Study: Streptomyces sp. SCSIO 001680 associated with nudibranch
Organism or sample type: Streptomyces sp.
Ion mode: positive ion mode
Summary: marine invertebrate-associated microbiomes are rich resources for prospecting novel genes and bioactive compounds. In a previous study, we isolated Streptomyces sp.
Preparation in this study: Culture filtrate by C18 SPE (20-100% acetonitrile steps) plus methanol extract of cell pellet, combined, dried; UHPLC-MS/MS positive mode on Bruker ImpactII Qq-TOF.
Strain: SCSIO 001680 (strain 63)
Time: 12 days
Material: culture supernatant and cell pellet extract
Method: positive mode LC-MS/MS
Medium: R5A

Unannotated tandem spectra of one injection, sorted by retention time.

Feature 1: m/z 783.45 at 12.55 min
99.13 16
109.14 27
123.15 27
125.16 14
135.14 14
137.12 65
139.14 25
149.15 24
151.13 17
153.11 19
155.13 9
161.15 9
179.16 28
183.11 11
193.17 13
219.17 9
245.18 10
263.19 100
331.21 32
363.23 15
407.22 18
593.35 12
625.37 15
657.40 16
689.42 15
721.45 23
751.42 9
783.45 29

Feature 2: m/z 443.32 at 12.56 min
81.16 4
93.15 9
107.16 6
111.16 29
121.14 5
123.19 3
135.18 5
139.14 46
149.12 11
167.12 100
223.17 3
317.23 6
425.31 12
443.32 81

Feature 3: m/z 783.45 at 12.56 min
71.15 10
99.13 21
109.14 30
111.16 11
123.15 29
125.16 18
135.14 13
137.12 67
139.14 24
149.15 27
151.13 18
153.11 18
179.16 29
183.11 10
193.17 12
245.19 11
263.19 100
331.21 37
333.22 10
363.23 16
375.19 12
407.22 25
593.35 13
625.37 19
657.39 15
689.43 12
721.45 26
783.45 32

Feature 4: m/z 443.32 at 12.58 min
81.16 4
93.15 9
95.17 7
107.16 7
109.18 7
111.16 29
121.17 5
133.17 5
135.18 5
139.14 50
140.14 4
147.18 4
149.12 13
149.19 3
167.12 100
181.13 3
317.23 4
425.31 11
443.32 83

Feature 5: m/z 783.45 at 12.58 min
71.15 9
99.13 16
109.14 24
123.15 26
125.16 16
135.14 11
137.12 65
139.14 21
149.15 21
151.13 15
153.11 20
179.16 31
193.17 12
245.19 10
247.16 9
263.19 100
319.21 10
331.21 36
333.22 11
363.23 16
375.19 12
407.22 23
593.35 13
625.37 17
657.40 17
689.42 14
721.45 24
783.45 27

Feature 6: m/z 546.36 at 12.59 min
81.16 9
106.14 27
119.16 16
130.13 87
132.15 22
134.12 100
144.14 20
148.13 22
157.16 13
160.13 20
172.13 27
173.18 8
176.12 14
185.18 11
197.18 8
199.19 9
204.14 5
211.19 7
213.20 12
251.21 6
265.22 8
319.26 13
450.32 13
468.33 13
510.34 18
528.35 9
544.40 20
546.49 17

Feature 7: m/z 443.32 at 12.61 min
81.16 5
93.16 10
95.17 8
107.16 7
109.18 6
111.16 30
121.17 6
133.17 4
135.18 5
139.14 48
140.14 4
149.12 13
149.19 3
167.12 100
181.13 4
223.17 3
317.23 4
425.31 12
443.32 77

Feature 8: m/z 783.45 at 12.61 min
99.13 15
107.16 10
109.14 26
123.15 24
125.16 16
135.14 11
137.12 62
139.14 20
149.15 22
151.13 15
153.11 18
179.15 29
193.17 11
245.19 10
247.16 10
263.19 100
319.21 10
331.21 40
333.22 10
363.23 18
375.19 11
407.22 24
593.35 14
625.37 17
657.40 14
689.42 13
721.45 24
783.45 27

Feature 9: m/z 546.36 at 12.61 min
81.16 8
93.15 10
95.17 11
106.14 28
107.16 11
119.16 13
130.13 80
132.15 18
134.12 100
135.13 8
144.14 22
148.13 19
157.16 13
159.17 12
172.13 21
173.18 8
176.12 10
184.16 8
197.18 8
199.19 9
210.17 7
213.20 10
265.22 9
280.20 10
319.26 15
450.32 9
468.33 10
510.34 16

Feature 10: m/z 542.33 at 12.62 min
81.16 6
93.15 9
106.14 17
119.16 12
130.13 47
134.12 58
144.14 13
148.13 12
156.14 28
172.13 25
174.14 9
182.14 8
184.16 6
196.16 23
197.17 6
198.17 6
208.15 7
210.17 18
212.15 31
213.20 7
226.16 11
236.18 5
265.22 6
280.20 7
319.26 8
468.33 7
510.34 12
542.33 100

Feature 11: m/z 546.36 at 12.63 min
81.16 8
93.15 9
95.17 10
106.14 29
107.16 10
119.16 14
130.13 78
132.15 17
134.12 100
135.13 8
144.14 22
145.16 15
148.13 19
157.16 13
159.17 12
172.13 23
176.12 9
184.16 8
185.18 9
197.18 8
199.19 9
213.20 11
265.22 9
280.20 11
319.26 17
450.32 10
468.33 14
510.34 20

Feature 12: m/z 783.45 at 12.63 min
99.13 13
109.14 25
123.15 23
125.16 16
137.12 66
139.14 25
149.15 19
151.13 14
153.11 17
179.16 28
183.11 9
191.15 10
193.17 10
245.19 11
247.16 10
263.19 100
319.21 11
331.21 38
333.22 10
363.23 19
375.19 11
407.22 23
593.35 14
625.37 18
657.40 16
689.42 12
721.45 22
783.45 29

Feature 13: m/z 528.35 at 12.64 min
81.16 9
93.16 11
106.14 30
119.16 16
130.13 100
132.15 24
134.12 82
144.14 27
148.13 16
157.16 14
159.17 12
170.15 10
172.13 27
176.12 8
184.16 10
186.14 40
196.16 9
199.19 9
209.17 8
211.19 8
213.20 10
226.16 12
265.22 8
319.26 14
468.33 16
492.33 7
510.34 48
528.35 57

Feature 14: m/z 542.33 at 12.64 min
81.16 9
93.16 13
106.14 28
119.16 19
130.13 82
132.15 17
134.12 100
144.14 23
148.13 21
157.16 17
159.17 12
172.13 27
173.18 7
176.12 9
184.16 9
196.16 17
199.19 9
210.17 14
212.15 19
213.20 11
226.16 8
265.22 10
280.20 11
319.26 19
450.32 10
468.33 13
510.34 23
542.33 54

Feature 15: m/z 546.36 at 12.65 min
81.16 8
93.15 9
95.17 10
106.14 27
107.16 10
119.16 13
130.13 75
132.15 16
134.12 100
144.14 21
145.16 15
148.13 19
157.16 13
159.17 10
172.13 21
173.18 7
176.12 9
184.16 8
185.18 9
197.18 8
199.19 8
213.20 10
265.22 10
280.20 11
319.26 16
450.32 10
468.33 13
510.34 18

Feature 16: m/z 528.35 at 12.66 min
81.16 13
106.14 29
119.16 18
130.13 100
132.15 27
134.12 85
144.14 24
148.13 14
157.16 15
160.13 19
172.13 33
175.20 8
183.16 9
186.14 91
196.16 11
198.17 16
200.15 11
210.17 8
213.20 11
223.18 8
226.16 22
252.17 6
278.18 8
319.26 13
468.33 15
492.33 12
510.34 58
528.35 85

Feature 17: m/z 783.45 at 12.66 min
99.13 15
109.14 30
123.15 29
125.16 16
135.15 16
137.12 80
139.14 33
149.15 24
153.11 18
165.14 13
179.16 29
183.11 14
193.17 13
235.17 63
263.19 100
279.18 48
331.21 47
333.22 13
363.23 21
375.19 17
407.22 24
593.35 15
625.37 16
657.40 16
689.42 14
719.43 16
721.45 30
783.45 29

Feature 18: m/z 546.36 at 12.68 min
81.16 10
93.16 11
95.17 11
106.14 29
107.16 9
109.18 7
119.16 14
130.13 78
132.15 19
134.12 100
135.13 8
144.14 21
148.13 18
157.16 12
159.17 10
172.13 20
173.18 8
175.20 8
185.18 8
195.16 7
199.19 8
213.20 11
265.22 8
280.20 10
319.26 14
450.32 8
468.33 10
510.34 15

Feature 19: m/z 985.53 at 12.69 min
905.52 4
923.53 100
941.54 13
967.52 3
985.53 87

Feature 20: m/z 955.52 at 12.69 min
893.52 100
911.53 15
955.52 86

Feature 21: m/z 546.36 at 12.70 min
81.16 8
93.16 10
95.17 12
106.14 32
107.16 12
119.16 13
130.13 80
132.15 16
134.12 100
144.14 22
148.13 18
157.16 14
159.17 13
169.15 7
172.13 23
173.18 7
175.20 8
185.18 8
197.18 8
199.19 9
209.17 7
213.20 12
265.22 9
280.20 10
319.26 12
450.32 7
468.33 9
510.34 14

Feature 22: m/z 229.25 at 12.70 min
71.19 9
89.15 15
95.17 7
97.18 5
103.15 12
117.16 6
139.17 5
187.22 5
229.25 100

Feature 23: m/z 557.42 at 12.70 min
81.16 3
84.14 26
97.16 9
98.14 59
115.16 69
116.16 4
130.12 53
144.13 65
161.15 85
163.20 5
181.21 7
187.12 7
323.25 13
341.26 100
355.28 13
359.27 45
539.41 6
557.42 80

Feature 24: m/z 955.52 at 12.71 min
893.52 100
911.53 13
955.52 91

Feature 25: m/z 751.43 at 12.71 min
71.15 9
97.15 10
109.18 15
123.15 18
125.17 10
135.14 10
137.12 25
139.14 12
147.18 6
149.15 20
151.17 8
153.15 7
155.13 7
179.15 18
183.11 9
193.17 8
249.18 11
263.19 100
331.21 16
333.22 5
375.19 39
407.22 21
425.23 9
439.24 11
471.27 6
669.36 9
719.40 11
751.42 22

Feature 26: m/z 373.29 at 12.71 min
81.16 11
95.17 13
107.16 17
109.18 23
111.16 8
121.17 9
133.17 7
135.18 10
139.14 12
147.18 6
151.13 11
153.15 10
159.17 5
165.14 16
171.17 3
173.18 4
179.15 3
189.17 3
291.22 5
373.29 100

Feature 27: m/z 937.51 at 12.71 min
683.41 5
711.41 15
719.43 4
729.42 9
747.43 11
773.41 13
791.41 11
809.42 7
847.51 6
857.50 7
875.51 100
893.52 13
919.50 26
937.51 98

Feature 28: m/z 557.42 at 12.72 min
84.14 33
97.16 10
98.14 68
107.16 4
115.16 77
116.16 4
130.12 62
144.13 70
161.15 99
163.20 8
181.21 10
198.23 8
310.22 6
323.25 10
341.26 100
355.28 5
359.27 48
539.41 5
557.42 67

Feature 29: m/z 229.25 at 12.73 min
71.18 7
89.15 18
95.17 8
97.18 6
103.15 18
109.18 4
117.16 3
139.17 4
187.22 6
229.25 100

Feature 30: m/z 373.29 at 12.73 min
81.16 10
95.17 18
107.16 20
109.18 23
111.16 13
121.17 10
133.17 7
135.18 8
139.14 11
151.13 17
159.17 6
161.19 5
166.15 17
173.18 3
179.15 3
189.17 3
291.22 6
313.27 2
355.28 8
373.29 100

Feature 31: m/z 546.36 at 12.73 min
81.16 9
106.14 27
119.16 13
130.13 73
132.15 14
134.12 100
144.14 22
148.13 19
157.16 14
159.17 11
172.13 25
173.18 7
176.12 9
185.18 9
196.16 7
199.19 8
210.17 6
213.20 11
223.19 5
236.18 6
250.19 4
280.20 10
319.26 13
450.32 6
468.33 11
510.34 13
528.35 6
546.49 16

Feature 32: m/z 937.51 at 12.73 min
683.41 3
711.41 10
729.42 5
747.43 6
773.41 8
791.41 6
809.43 4
847.51 4
857.50 6
875.51 100
893.52 12
919.50 17
937.51 82

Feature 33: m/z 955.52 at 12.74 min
891.50 4
893.52 100
911.53 14
953.48 5
955.52 92

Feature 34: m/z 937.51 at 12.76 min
263.19 5
711.41 10
773.40 11
791.41 8
875.51 100
893.52 12
919.50 21
937.51 83

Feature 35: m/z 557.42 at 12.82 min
84.14 26
95.17 5
98.14 36
109.18 7
115.16 41
123.15 9
130.12 100
144.13 37
147.14 18
149.15 4
161.15 51
163.20 7
181.21 9
198.23 6
323.25 8
341.26 87
359.27 42
557.42 56

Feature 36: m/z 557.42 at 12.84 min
83.15 5
84.14 20
95.17 3
101.15 12
115.16 13
130.12 100
147.14 21
195.22 5
212.24 4
341.26 54
359.27 25
557.42 36

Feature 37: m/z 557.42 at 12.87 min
83.15 3
84.14 23
101.15 10
115.16 4
130.12 100
147.14 23
177.21 3
195.22 5
212.24 6
327.25 12
341.26 39
359.27 21
557.42 24

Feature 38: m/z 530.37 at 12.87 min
81.16 4
93.16 10
107.16 8
119.16 7
135.18 6
156.14 26
172.13 18
174.14 11
182.14 9
194.14 8
196.16 23
208.15 6
210.17 20
212.15 49
322.20 13
494.35 16
512.36 100
530.36 34

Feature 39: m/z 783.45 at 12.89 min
71.15 8
99.13 12
109.14 27
123.15 20
125.16 12
133.17 12
137.12 51
139.14 18
149.15 29
153.11 23
161.15 7
179.16 18
183.11 9
191.15 9
193.17 22
201.17 7
219.18 7
245.19 12
263.19 100
331.21 18
345.22 15
363.23 9
421.23 22
471.26 9
657.40 12
689.42 8
721.45 13
783.45 31

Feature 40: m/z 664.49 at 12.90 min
81.16 8
95.17 23
109.18 12
123.19 10
137.20 6
254.28 8
299.28 4
523.47 100
664.49 29

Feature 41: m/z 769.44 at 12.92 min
71.15 10
93.15 7
99.13 12
109.18 33
111.16 8
123.15 31
125.16 15
133.17 13
137.12 37
139.14 18
149.15 18
153.11 14
155.13 10
159.17 9
177.14 8
179.16 44
193.17 10
225.11 7
263.19 100
331.21 18
363.23 12
395.25 29
407.22 17
457.25 8
643.38 7
657.40 9
707.43 15
769.43 24

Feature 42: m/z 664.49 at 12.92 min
81.16 10
95.17 21
109.18 16
123.19 11
137.20 7
268.29 4
523.48 100
664.49 25

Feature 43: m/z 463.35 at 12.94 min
79.15 14
81.16 29
95.17 52
107.16 60
109.18 49
113.13 43
121.17 39
123.19 18
133.17 28
135.18 42
137.12 12
147.18 30
149.19 29
151.13 8
159.17 20
161.19 16
163.20 10
173.18 9
175.20 12
177.21 8
187.19 14
203.22 13
257.26 8
343.32 17
361.32 68
395.31 27
413.31 100
445.34 68

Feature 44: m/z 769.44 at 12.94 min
71.15 9
99.13 9
109.18 21
111.16 9
123.15 36
125.16 16
137.12 28
139.14 10
141.15 11
147.18 8
149.15 20
153.11 12
155.13 10
169.14 8
179.15 44
193.17 14
245.19 12
263.19 100
281.20 14
317.19 12
331.21 10
349.22 10
377.24 19
387.26 11
395.25 46
657.40 14
707.43 13
769.43 15

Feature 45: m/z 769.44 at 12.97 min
71.15 15
99.13 9
109.18 22
111.16 11
123.15 24
125.16 17
135.14 11
137.12 32
139.14 15
149.15 20
151.17 9
153.15 11
179.15 32
193.17 10
203.18 7
245.19 14
263.19 100
317.20 19
331.21 11
349.22 18
387.26 21
395.25 13
611.36 10
643.38 8
657.40 9
675.41 9
707.43 25
769.43 12

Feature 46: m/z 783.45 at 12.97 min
71.15 10
99.13 11
109.14 54
113.13 17
123.15 20
125.16 14
135.14 8
137.12 47
139.14 19
149.15 21
153.11 51
179.15 13
193.17 23
219.17 10
237.18 12
245.18 10
263.19 100
319.21 12
331.21 18
363.23 11
407.22 14
439.24 11
471.26 11
657.40 10
701.39 10
721.45 10
751.42 10
783.45 40

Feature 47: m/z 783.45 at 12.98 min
109.14 44
113.13 14
123.15 24
125.16 17
133.17 12
137.12 49
139.14 16
149.15 25
151.13 17
153.11 51
179.16 19
193.17 22
219.18 13
237.18 14
245.19 10
263.19 100
319.21 13
331.21 20
333.22 10
345.22 15
351.23 10
363.23 15
407.22 14
439.24 12
471.27 11
721.45 10
751.42 12
783.45 35

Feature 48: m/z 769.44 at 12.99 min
71.15 12
95.13 7
99.13 7
109.18 19
111.16 11
123.15 19
125.16 14
135.15 8
137.12 33
139.14 16
149.15 20
151.17 8
153.15 8
179.16 25
185.18 7
227.18 6
245.19 11
261.18 7
263.19 100
317.20 11
331.21 15
333.22 7
349.22 15
387.27 29
611.36 7
675.41 9
707.44 28
769.43 7

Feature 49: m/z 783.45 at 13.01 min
71.15 9
99.13 13
109.14 29
113.13 10
123.15 26
125.16 12
133.17 8
137.12 56
139.14 19
149.15 20
151.13 14
153.11 27
179.16 25
193.17 13
219.18 8
245.19 9
263.19 100
331.21 29
345.22 10
363.23 17
407.22 14
439.24 12
471.27 9
625.37 8
657.40 12
721.45 10
751.42 9
783.45 28

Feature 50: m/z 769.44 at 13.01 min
71.15 11
95.13 6
99.13 7
109.14 21
123.15 18
125.17 9
137.12 32
139.14 20
145.16 6
149.15 22
155.13 8
159.17 6
175.16 5
179.16 25
185.18 5
193.17 6
203.19 6
219.18 6
245.19 9
263.19 100
317.19 10
331.21 12
349.22 13
387.27 29
393.20 6
611.36 10
675.41 8
707.43 27

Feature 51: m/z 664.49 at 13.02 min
81.16 11
95.17 22
109.18 14
123.19 12
137.20 7
268.29 5
299.28 5
523.48 100
664.49 29
